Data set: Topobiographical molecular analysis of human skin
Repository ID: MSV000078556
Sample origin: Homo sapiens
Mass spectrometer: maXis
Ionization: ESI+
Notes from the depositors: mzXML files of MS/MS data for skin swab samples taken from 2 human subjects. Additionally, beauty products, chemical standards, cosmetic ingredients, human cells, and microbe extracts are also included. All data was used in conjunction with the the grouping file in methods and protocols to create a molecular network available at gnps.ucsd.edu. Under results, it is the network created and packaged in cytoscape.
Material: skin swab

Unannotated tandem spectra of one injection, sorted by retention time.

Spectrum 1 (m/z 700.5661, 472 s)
700.556	100
683.528	16
684.535	10
459.279	7
133.087	6
177.111	6
309.196	4
313.316	4
339.326	4
309.280	3
613.357	2
169.190	2
353.214	2
685.549	2
221.152	2
489.410	2
131.071	2
222.144	2
463.393	2
522.821	2
628.391	2
415.247	2
117.094	2
310.284	2
574.513	2
644.330	2
698.608	2
225.259	2
680.533	2
686.526	2
265.160	2
357.343	2
697.168	2
460.277	2
595.479	1
680.823	1

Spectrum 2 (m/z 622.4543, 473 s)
311.295	100
312.298	27
613.933	11
614.435	11
133.086	7
616.900	4

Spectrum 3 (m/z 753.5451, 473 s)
227.200	100
171.137	78
228.203	16
309.276	11
199.169	9
172.143	8
310.285	7
311.297	7
189.111	6
303.215	5

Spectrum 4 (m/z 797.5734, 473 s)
227.201	100
171.137	58
411.214	18
228.204	17
142.937	9
172.139	9
177.113	8
233.138	6
271.187	6
603.409	6
133.085	6
145.091	5
412.218	5
793.497	5
133.102	5
255.232	5
605.391	5
794.499	5
199.165	5
309.279	4
337.309	4
606.385	4
781.596	4
794.433	4

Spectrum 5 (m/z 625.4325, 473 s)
311.294	100
622.945	42
622.445	28
312.298	25
623.459	25
614.438	8
313.299	6
614.932	5
338.311	5
613.937	5
621.936	5
557.408	4

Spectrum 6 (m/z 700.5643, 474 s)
700.557	100
309.280	17
683.533	17
313.310	11
684.534	9
459.270	8
177.114	6
133.086	6
405.229	6
530.358	5
312.281	5
117.091	5
472.294	5
525.115	5
639.503	5
101.066	5
227.204	5
342.332	5
371.229	5
662.395	5
690.732	5
89.057	4
221.140	4
239.155	4
321.190	4
329.728	4
340.242	4
341.325	4
427.199	4
697.925	4
357.351	4
660.284	4
276.193	4
318.233	4
378.123	4
462.978	4

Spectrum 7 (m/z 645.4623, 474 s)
645.455	100
361.186	4
311.295	3
312.297	3
625.473	3
624.463	2
252.167	1
461.913	1
613.406	1
642.500	1
109.065	1
361.138	1
575.432	1
643.450	1
335.175	1
433.190	1
563.666	1
612.352	1
177.117	1
283.162	1
377.203	1
428.757	1
561.402	1
356.318	1
602.884	1
527.405	1
642.940	1
626.484	1
327.194	1

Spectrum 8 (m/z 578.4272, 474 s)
311.295	100
312.299	29
569.906	23
133.086	11
570.404	10
572.382	9
570.911	7
572.885	6
295.689	4

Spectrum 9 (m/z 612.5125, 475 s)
612.504	100
595.477	41
596.481	21
371.229	10
133.087	9
313.310	8
177.112	7
357.336	6
309.195	6
597.473	6
221.139	5
269.286	3
265.168	3
314.308	3
311.295	3
507.427	2
602.868	2
353.218	2
551.449	2
284.190	2
169.199	2
553.325	2
195.127	2
602.391	2

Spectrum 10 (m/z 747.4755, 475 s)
747.466	100
188.101	3
745.575	3
283.266	3
729.419	3
283.289	2
609.134	2
703.435	2
366.237	2
442.371	2
603.368	2
740.787	2
295.262	2
496.189	2
687.460	2
304.325	2
309.280	2
411.212	2
744.543	2

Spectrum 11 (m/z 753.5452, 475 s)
227.201	100
171.137	70
309.273	19
228.200	11
199.170	11
749.479	9
255.230	7
172.142	6
271.191	6
189.112	5
750.469	4
559.412	4
310.292	4

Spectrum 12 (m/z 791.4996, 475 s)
791.490	100
731.481	12
411.209	12
309.283	11
732.513	8
697.495	8
687.465	7
389.245	6
788.613	6
284.257	6
788.479	6
142.934	6
697.453	6
789.540	6
439.176	6
764.194	6
607.310	5
239.146	5
593.921	5
788.569	5
159.140	5
227.195	5
538.401	5
691.464	5
563.675	5
766.939	5
412.214	4
525.277	4
776.763	4
